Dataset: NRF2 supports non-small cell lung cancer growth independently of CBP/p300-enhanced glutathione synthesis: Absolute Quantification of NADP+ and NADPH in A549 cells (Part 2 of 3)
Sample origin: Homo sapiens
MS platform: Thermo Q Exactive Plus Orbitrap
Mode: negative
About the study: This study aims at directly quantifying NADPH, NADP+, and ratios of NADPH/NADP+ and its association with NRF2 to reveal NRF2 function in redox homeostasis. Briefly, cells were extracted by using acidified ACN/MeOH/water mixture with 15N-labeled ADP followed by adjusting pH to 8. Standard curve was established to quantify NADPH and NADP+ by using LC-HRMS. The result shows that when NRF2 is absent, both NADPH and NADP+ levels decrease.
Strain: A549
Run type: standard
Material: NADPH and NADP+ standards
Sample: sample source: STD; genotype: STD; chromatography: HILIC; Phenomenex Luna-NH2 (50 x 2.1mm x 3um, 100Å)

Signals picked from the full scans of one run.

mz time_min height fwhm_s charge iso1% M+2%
154.948 2.13 9.0e6 4 - - -
60.017 2.15 2.8e6 1 - - -
154.948 2.16 9.6e6 4 - - -
142.020 2.16 2.0e6 6 - - -
60.017 2.16 2.8e6 10 - - -
61.018 2.20 2.6e6 13 - - -
142.020 2.20 2.0e6 4 - - -
154.948 2.22 1.1e7 2 - - -
201.026 2.22 3.0e6 54 1 10 2
60.017 2.22 2.7e6 1 - - -
61.988 2.25 4.0e6 4 - - -
61.018 2.25 2.5e6 2 - - -
142.020 2.25 2.0e6 1 - - -
61.989 2.31 3.4e6 1 - - -
154.948 2.33 1.1e7 2 - - -
61.988 2.33 3.7e6 5 - - -
142.020 2.33 1.9e6 2 - - -
154.948 2.34 1.1e7 1 - - -
61.018 2.34 2.4e6 2 - - -
60.017 2.35 2.7e6 9 - - -
142.020 2.38 1.8e6 4 - - -
61.988 2.40 4.0e6 2 - - -
60.017 2.40 2.7e6 5 - - -
142.020 2.41 1.9e6 6 - - -
61.018 2.42 2.5e6 6 - - -
60.017 2.46 2.2e6 1 - - -
172.958 2.48 8.7e6 23 - - -
154.948 2.49 1.3e7 10 1 0 -
61.988 2.50 3.6e6 4 - - -
61.018 2.52 2.5e6 1 - - -
61.988 2.54 3.6e6 2 - - -
61.018 2.55 2.5e6 3 - - -
142.020 2.56 1.9e6 5 - - -
61.988 2.56 3.5e6 1 - - -
142.020 2.58 1.9e6 7 - - -
154.948 2.59 1.5e7 6 - - -
61.988 2.61 3.2e6 2 - - -
61.988 2.63 3.2e6 2 - - -
154.948 2.65 1.5e7 5 1 0 -
61.018 2.66 2.3e6 2 - - -
60.017 2.67 2.2e6 1 - - -
61.988 2.71 3.3e6 3 - - -
61.018 2.71 2.4e6 3 - - -
142.020 2.72 2.0e6 3 - - -
60.017 2.72 2.4e6 2 - - -
61.018 2.74 2.6e6 3 - - -
61.988 2.75 3.2e6 2 - - -
60.017 2.76 2.5e6 5 - - -
61.018 2.77 2.4e6 4 - - -
61.988 2.77 3.1e6 3 - - -
154.948 2.78 1.6e7 6 1 0 -
155.947 2.78 1.7e6 14 - - -
154.948 2.82 1.6e7 2 - - -
61.989 2.82 2.9e6 2 - - -
60.017 2.83 2.1e6 1 - - -
61.018 2.84 2.5e6 5 - - -
61.989 2.84 3.0e6 1 - - -
154.948 2.86 1.6e7 2 - - -
61.989 2.87 2.7e6 2 - - -
155.947 2.87 1.6e6 9 - - -
154.948 2.88 1.6e7 4 - - -
61.988 2.89 3.0e6 3 - - -
60.017 2.89 2.5e6 5 - - -
142.020 2.89 1.9e6 5 - - -
156.057 2.89 1.6e6 3 - - -
61.018 2.91 2.2e6 1 - - -
156.057 2.92 1.6e6 3 - - -
60.017 2.95 2.1e6 1 - - -
154.948 2.98 1.6e7 5 - - -
60.017 2.98 2.6e6 2 - - -
61.018 2.98 2.4e6 3 - - -
155.947 2.98 1.7e6 7 - - -
61.018 3.00 2.2e6 1 - - -
61.988 3.01 2.6e6 4 - - -
60.017 3.01 2.3e6 10 - - -
142.020 3.01 1.8e6 3 - - -
154.948 3.06 1.5e7 3 - - -
142.020 3.06 1.8e6 3 - - -
154.948 3.08 1.6e7 6 - - -
61.018 3.09 2.1e6 2 - - -
155.947 3.10 1.8e6 3 - - -
61.018 3.11 2.4e6 3 - - -
155.947 3.13 1.6e6 1 - - -
155.947 3.15 1.6e6 3 - - -
129.020 3.16 1.8e6 3 - - -
133.015 3.16 1.6e6 5 - - -
133.015 3.17 1.7e6 1 - - -
142.020 3.17 1.6e6 1 - - -
154.948 3.18 1.5e7 1 - - -
129.020 3.18 2.3e6 1 - - -
117.020 3.18 1.8e6 1 1 4 -
115.004 3.18 1.6e6 5 - - -
154.948 3.21 1.8e7 3 1 0 -
155.947 3.21 1.9e6 3 - - -
129.020 3.22 2.5e6 2 - - -
61.988 3.22 2.1e6 2 - - -
60.017 3.23 2.3e6 11 - - -
142.020 3.24 1.8e6 4 - - -
115.004 3.24 1.7e6 3 1 5 -
154.948 3.25 2.0e7 2 - - -
96.960 3.25 2.1e6 6 - - -
155.947 3.25 2.0e6 2 - - -
61.018 3.27 2.2e6 2 - - -
154.948 3.30 1.9e7 3 - - -
155.947 3.30 1.9e6 4 - - -
142.020 3.30 1.8e6 4 - - -
61.988 3.31 1.8e6 3 - - -
60.017 3.33 2.0e6 1 - - -
61.018 3.34 2.3e6 5 - - -
61.988 3.34 1.8e6 2 - - -
60.017 3.36 2.2e6 3 - - -
154.948 3.37 1.8e7 4 - - -
155.947 3.37 1.8e6 3 - - -
60.017 3.39 2.1e6 2 1 3 -
61.988 3.39 1.7e6 1 - - -
60.017 3.40 2.1e6 4 1 3 -
155.947 3.40 1.8e6 2 - - -
165.020 3.41 1.9e6 5 - - -
142.020 3.41 1.8e6 5 - - -
61.018 3.41 2.3e6 5 - - -
61.988 3.41 1.7e6 7 - - -
154.948 3.42 1.9e7 4 - - -
142.020 3.43 1.7e6 2 - - -
165.020 3.44 2.2e6 2 - - -
154.948 3.47 1.8e7 2 - - -
155.947 3.47 1.9e6 2 - - -
165.020 3.47 2.4e6 2 - - -
165.020 3.49 2.6e6 3 1 9 1
60.017 3.50 2.4e6 4 1 3 -
155.947 3.50 1.9e6 4 - - -
61.018 3.52 2.2e6 1 - - -
61.018 3.55 2.3e6 7 - - -
142.020 3.55 1.7e6 3 - - -
154.948 3.55 1.7e7 3 - - -
60.017 3.55 2.0e6 1 - - -
155.947 3.55 1.7e6 3 - - -
61.988 3.55 1.6e6 4 - - -
60.017 3.56 2.3e6 1 - - -
116.929 3.58 1.6e6 3 - - -
60.017 3.61 2.1e6 4 - - -
116.929 3.62 5.0e6 2 - - -
61.018 3.62 2.1e6 2 - - -
61.018 3.65 2.2e6 2 - - -
154.948 3.67 1.8e7 6 - - -
116.929 3.67 8.4e6 3 - - -
99.926 3.67 2.7e6 4 - - -
60.017 3.67 2.0e6 1 1 4 -
155.947 3.67 1.9e6 5 - - -
194.906 3.67 1.5e7 8 - - -
272.883 3.67 3.7e6 8 - - -
61.018 3.68 2.2e6 4 - - -
99.926 3.69 2.4e6 3 - - -
195.906 3.69 2.3e6 8 - - -
142.020 3.70 1.6e6 5 - - -
154.948 3.71 1.8e7 6 - - -
155.947 3.71 1.9e6 4 - - -
60.017 3.72 2.2e6 10 - - -
61.018 3.74 2.2e6 3 - - -
142.020 3.80 1.6e6 3 - - -
154.948 3.81 1.8e7 4 - - -
155.947 3.81 1.9e6 6 - - -
155.947 3.85 1.9e6 3 - - -
154.948 3.87 1.9e7 4 - - -
60.017 3.87 1.9e6 5 - - -
61.018 3.87 2.0e6 2 - - -
61.018 3.89 2.1e6 2 - - -
61.018 3.90 2.0e6 1 - - -
60.017 3.91 1.9e6 2 - - -
141.017 3.92 3.6e7 11 - - -
61.018 3.92 2.2e6 1 - - -
60.017 3.93 2.1e6 2 1 3 -
61.018 3.94 2.2e6 3 - - -
154.948 3.95 1.9e7 3 - - -
155.947 3.95 2.0e6 4 - - -
60.017 3.97 1.7e6 1 - - -
154.948 3.98 1.8e7 2 - - -
155.947 3.98 1.8e6 2 - - -
60.017 3.99 1.9e6 2 - - -
61.018 4.02 2.0e6 4 - - -
60.017 4.03 2.2e6 2 1 3 -
61.018 4.03 2.2e6 1 - - -
142.020 4.03 1.6e6 5 - - -
61.018 4.04 2.2e6 4 - - -
60.017 4.05 2.1e6 6 - - -
61.018 4.10 2.0e6 2 - - -
155.947 4.10 1.9e6 2 - - -
61.018 4.12 2.0e6 2 - - -
60.017 4.13 1.8e6 1 - - -
154.948 4.14 2.1e7 2 - - -
61.018 4.14 2.1e6 4 - - -
155.947 4.14 2.1e6 2 - - -
60.017 4.14 2.0e6 3 1 3 -
142.020 4.14 1.6e6 1 - - -
61.018 4.20 2.1e6 2 - - -
60.017 4.21 1.9e6 1 1 3 -
60.017 4.22 2.0e6 1 - - -
61.018 4.23 2.1e6 1 - - -
60.017 4.23 2.0e6 1 - - -
60.017 4.24 1.8e6 1 1 3 -
154.948 4.26 1.9e7 5 - - -
155.947 4.26 1.8e6 5 - - -
61.018 4.26 2.1e6 5 - - -
60.017 4.30 2.1e6 1 - - -
154.948 4.32 1.8e7 3 1 0 7
60.017 4.32 1.9e6 3 - - -
142.020 4.32 1.6e6 3 - - -
155.947 4.33 1.8e6 2 - - -
154.948 4.35 1.9e7 4 - - -
155.947 4.35 2.0e6 4 - - -
61.018 4.38 2.0e6 1 - - -
60.017 4.42 1.9e6 5 1 3 -
172.958 4.42 1.5e7 152 - - -
142.020 4.42 1.6e6 3 - - -
154.948 4.43 1.8e7 3 - - -
155.947 4.43 1.8e6 3 - - -
60.017 4.45 2.0e6 2 - - -
155.947 4.48 1.8e6 2 - - -
61.018 4.49 2.1e6 4 - - -
154.948 4.51 1.9e7 3 - - -
155.947 4.51 2.0e6 3 - - -
60.017 4.52 2.1e6 3 1 3 -
154.948 4.55 1.9e7 4 - - -
155.947 4.55 1.9e6 1 - - -
60.017 4.57 2.0e6 3 - - -
61.018 4.58 2.1e6 6 - - -
155.947 4.59 1.9e6 2 - - -
60.017 4.61 1.9e6 3 - - -
154.948 4.62 1.7e7 2 - - -
61.018 4.63 2.1e6 2 - - -
60.017 4.65 2.1e6 5 - - -
154.948 4.65 1.6e7 1 - - -
154.948 4.69 1.8e7 6 - - -
61.018 4.71 2.0e6 2 - - -
61.018 4.72 2.1e6 2 - - -
141.017 4.74 3.6e7 58 - - -
61.018 4.74 2.1e6 2 - - -
60.017 4.74 2.0e6 3 - - -
61.018 4.78 1.9e6 1 - - -
60.017 4.79 1.8e6 1 1 3 -
60.017 4.80 1.9e6 2 - - -
61.018 4.80 2.2e6 2 - - -
142.020 4.81 1.6e6 3 - - -
61.018 4.81 2.0e6 1 - - -
61.018 4.83 2.0e6 2 - - -
60.017 4.85 2.1e6 4 - - -
155.947 4.85 1.8e6 6 - - -
154.948 4.88 1.8e7 7 - - -
61.018 4.88 2.1e6 4 - - -
61.018 4.92 2.1e6 4 - - -
142.020 4.92 1.6e6 2 - - -
60.017 4.93 1.9e6 1 1 4 -
155.947 4.94 1.8e6 2 - - -
60.017 4.94 2.2e6 3 1 3 -
60.017 4.99 1.9e6 3 - - -
142.020 5.00 1.6e6 4 - - -
154.948 5.02 1.9e7 6 - - -
61.018 5.05 2.1e6 4 - - -
60.017 5.06 2.0e6 1 - - -
155.947 5.09 1.8e6 12 - - -
60.017 5.12 2.0e6 5 1 3 -
142.020 5.12 1.6e6 2 - - -
141.017 5.15 3.4e7 6 - - -
61.018 5.17 2.1e6 3 - - -
142.020 5.17 1.6e6 2 - - -
154.948 5.18 1.7e7 5 - - -
61.018 5.19 2.1e6 4 - - -
60.017 5.19 1.9e6 1 - - -
141.017 5.20 3.5e7 10 1 4 -
60.017 5.22 2.0e6 2 - - -
142.020 5.24 1.6e6 4 - - -
60.017 5.25 2.0e6 3 1 3 -
154.948 5.25 1.9e7 3 1 0 7
61.018 5.25 2.1e6 2 - - -
155.947 5.25 2.0e6 3 - - -
172.958 5.28 1.2e7 35 - - -
61.018 5.28 2.1e6 7 - - -
60.017 5.28 2.1e6 3 - - -
60.017 5.32 2.0e6 1 1 3 -
154.948 5.33 1.7e7 4 - - -
61.018 5.33 1.9e6 2 - - -
155.947 5.33 1.7e6 4 - - -
155.947 5.36 1.6e6 2 - - -
60.017 5.39 1.9e6 2 - - -
60.017 5.42 1.9e6 1 - - -
154.948 5.43 1.6e7 4 - - -
154.948 5.45 1.6e7 1 - - -
61.018 5.45 2.1e6 6 - - -
60.017 5.46 2.0e6 3 - - -
155.947 5.46 1.8e6 5 - - -
155.947 5.49 1.7e6 3 - - -
60.017 5.50 2.0e6 5 1 3 -
142.020 5.50 1.5e6 2 - - -
142.020 5.53 1.6e6 2 1 19 -
61.018 5.54 2.1e6 2 - - -
155.947 5.55 1.7e6 4 - - -
60.017 5.56 2.0e6 2 - - -
154.948 5.59 1.7e7 3 - - -
61.018 5.59 2.2e6 3 - - -
155.947 5.59 1.7e6 1 - - -
142.020 5.59 1.6e6 2 - - -
60.017 5.60 2.0e6 4 1 3 -
154.948 5.64 1.7e7 5 - - -
61.018 5.64 2.2e6 2 - - -
142.020 5.64 1.7e6 2 - - -
60.017 5.64 2.2e6 1 - - -
61.018 5.66 2.1e6 1 - - -
61.018 5.69 2.2e6 4 - - -
60.017 5.69 2.0e6 1 - - -
142.020 5.69 1.6e6 5 - - -
154.948 5.71 1.6e7 1 - - -
60.017 5.72 2.0e6 3 1 3 -
61.018 5.72 2.1e6 4 - - -
155.947 5.76 1.8e6 11 - - -
142.020 5.76 1.6e6 3 - - -
142.020 5.79 1.6e6 3 - - -
61.018 5.80 2.2e6 2 - - -
60.017 5.80 2.1e6 1 - - -
127.002 5.81 2.2e6 41 - - -
61.018 5.81 2.1e6 5 - - -
154.948 5.82 1.7e7 2 1 0 -
155.947 5.82 1.7e6 2 - - -
60.017 5.83 2.3e6 7 - - -
172.958 5.85 1.2e7 26 - - -
155.947 5.85 1.8e6 2 - - -
154.948 5.85 1.8e7 10 1 0 7
61.018 5.89 2.3e6 2 - - -
60.017 5.89 2.2e6 5 - - -
60.017 5.92 1.9e6 1 1 3 -
61.018 5.93 2.1e6 2 - - -
155.947 5.94 1.7e6 9 - - -
61.018 5.95 2.1e6 1 - - -
61.018 5.97 2.1e6 1 - - -
60.017 5.98 2.0e6 3 - - -
142.020 5.99 1.6e6 2 - - -
154.948 6.01 1.5e7 3 - - -
60.017 6.02 2.2e6 3 - - -
142.020 6.02 1.6e6 2 - - -
61.018 6.03 1.9e6 2 - - -
154.948 6.06 1.6e7 6 - - -
155.947 6.06 1.6e6 6 - - -
61.018 6.07 2.2e6 4 - - -
142.020 6.07 1.6e6 7 - - -
60.017 6.10 2.1e6 1 1 3 -
61.018 6.11 2.2e6 3 - - -
60.017 6.13 2.1e6 1 - - -
61.018 6.15 2.1e6 2 - - -
60.017 6.16 2.1e6 3 1 3 -
141.017 6.16 3.6e7 53 - - -
154.948 6.17 1.5e7 2 - - -
155.947 6.17 1.6e6 2 - - -
154.948 6.19 1.5e7 1 - - -
155.947 6.19 1.6e6 1 - - -
155.947 6.21 1.6e6 1 - - -
61.018 6.23 2.0e6 2 - - -
60.017 6.23 2.0e6 4 1 4 -
154.948 6.25 1.6e7 5 - - -
60.017 6.25 2.1e6 4 - - -
142.020 6.25 1.6e6 3 - - -
60.017 6.27 1.7e6 1 - - -
155.947 6.27 1.7e6 3 - - -
61.018 6.28 2.2e6 7 - - -
60.017 6.31 2.2e6 1 - - -
154.948 6.31 1.6e7 2 1 0 7
155.947 6.31 1.6e6 2 - - -
61.018 6.32 2.1e6 3 - - -
60.017 6.35 2.1e6 2 1 3 -
127.002 6.35 2.1e6 12 - - -
142.020 6.35 1.6e6 5 - - -
154.948 6.36 1.7e7 5 - - -
155.947 6.36 1.7e6 5 - - -
172.958 6.40 1.2e7 92 - - -
60.017 6.40 2.2e6 4 - - -
142.020 6.40 1.7e6 2 1 18 -
154.948 6.44 1.5e7 3 - - -
155.947 6.44 1.6e6 2 - - -
61.018 6.45 2.0e6 2 - - -
60.017 6.45 2.0e6 3 - - -
61.018 6.46 2.1e6 1 - - -
61.018 6.47 2.2e6 2 - - -
60.017 6.47 2.1e6 2 - - -
142.020 6.47 1.6e6 4 - - -
154.948 6.50 1.7e7 3 - - -
61.018 6.50 2.0e6 2 - - -
155.947 6.50 1.8e6 5 - - -
60.017 6.51 2.1e6 5 - - -
154.948 6.54 1.7e7 4 - - -
61.018 6.55 2.2e6 2 - - -
155.947 6.57 1.6e6 3 - - -
61.018 6.58 2.1e6 2 - - -
60.017 6.58 2.0e6 5 1 3 -
61.018 6.59 2.0e6 2 - - -
155.947 6.62 1.6e6 2 - - -
154.948 6.62 1.6e7 3 - - -
142.020 6.65 1.5e6 5 - - -
61.018 6.66 2.2e6 3 - - -
155.947 6.67 1.7e6 4 - - -
60.017 6.67 2.0e6 3 - - -
61.018 6.68 2.1e6 3 - - -
142.020 6.69 1.6e6 2 - - -
61.018 6.70 1.9e6 1 - - -
